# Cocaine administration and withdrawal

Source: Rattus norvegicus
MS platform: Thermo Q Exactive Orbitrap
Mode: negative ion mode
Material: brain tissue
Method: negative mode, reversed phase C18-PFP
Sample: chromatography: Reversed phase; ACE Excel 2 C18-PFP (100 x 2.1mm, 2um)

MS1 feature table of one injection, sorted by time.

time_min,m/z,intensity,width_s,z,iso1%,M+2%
2.66,796.8,6.5e3,3,1,62,-
2.66,123.0,6.0e3,2,-,-,-
2.68,254.1,7.7e3,2,-,-,-
2.68,342.2,7.0e3,2,-,-,-
2.68,570.6,1.2e4,2,-,-,-
2.69,933.0,8.9e3,3,-,-,-
2.69,922.8,5.5e3,4,1,62,-
2.70,917.1,7.8e3,2,1,59,-
2.70,875.3,7.6e3,6,-,-,-
2.70,472.5,6.0e3,3,-,-,-
2.71,271.2,2.0e4,2,1,13,-
2.71,951.1,1.5e4,2,1,37,-
2.71,562.2,1.4e4,2,1,26,-
2.71,916.5,1.0e4,4,-,-,-
2.71,473.1,8.7e3,4,-,-,-
2.72,373.2,5.9e3,2,1,35,-
2.72,222.6,1.7e4,2,-,-,-
2.72,468.2,1.1e4,2,-,-,-
2.72,571.3,1.1e4,2,1,37,-
2.72,917.4,1.0e4,2,-,-,-
2.72,471.3,8.0e3,3,-,-,-
2.72,522.2,7.8e3,3,1,32,-
2.73,847.1,7.0e3,2,-,-,-
2.73,860.2,6.3e3,3,-,-,-
2.73,355.3,5.6e3,5,-,-,-
2.73,460.1,5.5e3,5,-,-,-
2.74,814.6,3.7e4,2,1,67,27
2.74,837.2,2.0e4,2,1,65,-
2.74,436.2,1.8e4,2,1,36,22
2.74,355.1,1.2e4,3,-,-,-
2.74,439.9,8.8e3,3,1,36,-
2.74,861.3,8.3e3,2,-,-,-
2.74,943.3,7.3e3,3,-,-,-
2.74,859.2,7.0e3,4,-,-,-
2.74,383.2,6.1e3,2,-,-,-
2.74,338.3,5.6e3,9,-,-,-
2.75,286.2,5.8e3,4,-,-,-
2.75,851.1,5.7e3,3,1,78,-
2.76,780.5,1.5e4,3,-,-,-
2.76,587.9,1.4e4,3,1,35,14
2.76,304.1,9.4e3,2,-,-,-
2.76,439.3,6.2e3,5,-,-,-
2.76,601.9,5.8e3,2,1,40,-
2.76,712.1,1.5e4,2,1,18,-
2.76,242.2,1.5e4,2,1,18,-
2.76,520.1,1.3e4,4,-,-,-
2.76,378.1,9.7e3,3,-,-,-
2.77,800.3,2.6e4,3,-,-,-
2.77,845.2,1.5e4,2,1,49,-
2.77,498.0,1.2e4,4,-,-,-
2.77,631.3,1.1e4,3,1,54,-
2.77,207.0,1.0e4,4,-,-,-
2.77,380.2,7.6e3,3,-,-,-
2.77,867.2,5.6e3,4,-,-,-
2.78,230.2,1.4e4,2,1,17,-
2.78,462.2,7.8e3,3,-,-,-
2.78,793.3,6.6e3,3,-,-,-
2.78,192.1,5.9e3,2,-,-,-
2.78,848.3,5.7e3,3,-,-,-
2.79,969.1,1.2e4,2,1,42,-
2.79,425.3,8.2e3,2,-,-,-
2.79,920.9,7.1e3,4,-,-,-
2.79,372.3,6.3e3,3,-,-,-
2.80,305.1,8.9e3,2,1,26,-
2.80,377.2,8.0e3,3,-,-,-
2.80,388.1,6.3e3,3,-,-,-
2.80,370.1,6.1e3,3,-,-,-
2.80,323.1,5.9e3,2,-,-,-
2.81,976.3,7.6e3,3,-,-,-
2.81,861.0,5.7e3,2,-,-,-
2.81,975.3,5.6e3,3,-,-,-
2.82,410.3,2.4e4,2,1,29,10
2.82,736.3,9.4e3,2,-,-,-
2.83,265.1,1.1e4,2,-,-,-
2.83,802.8,8.0e3,4,-,-,-
2.83,413.3,5.9e3,4,-,-,-
2.84,492.6,2.2e4,1,-,-,-
2.84,379.2,1.6e4,2,-,-,-
2.84,263.1,1.3e4,2,-,-,-
2.84,799.0,6.7e3,3,-,-,-
2.84,229.2,8.5e3,2,-,-,-
2.84,359.2,6.5e3,2,-,-,-
2.85,515.3,1.0e4,3,-,-,-
2.85,574.2,7.3e3,3,1,40,-
2.85,953.4,5.6e3,3,-,-,-
2.86,522.1,9.9e3,3,-,-,-
2.86,782.6,7.6e3,2,-,-,-
2.88,206.0,2.5e4,2,-,-,-
2.88,721.2,7.7e3,3,-,-,-
2.88,350.0,7.4e3,4,-,-,-
2.88,465.2,6.7e3,2,-,-,-
2.88,162.1,5.7e3,2,-,-,-
2.88,699.1,1.5e4,3,1,36,-
2.88,930.7,6.6e3,2,-,-,-
2.89,336.0,2.3e4,2,-,-,-
2.89,238.1,7.3e3,2,-,-,-
2.89,388.2,6.8e3,2,-,-,-
2.89,283.3,5.9e3,9,-,-,-
2.89,279.1,5.6e3,2,-,-,-
2.90,328.2,2.1e4,2,-,-,-
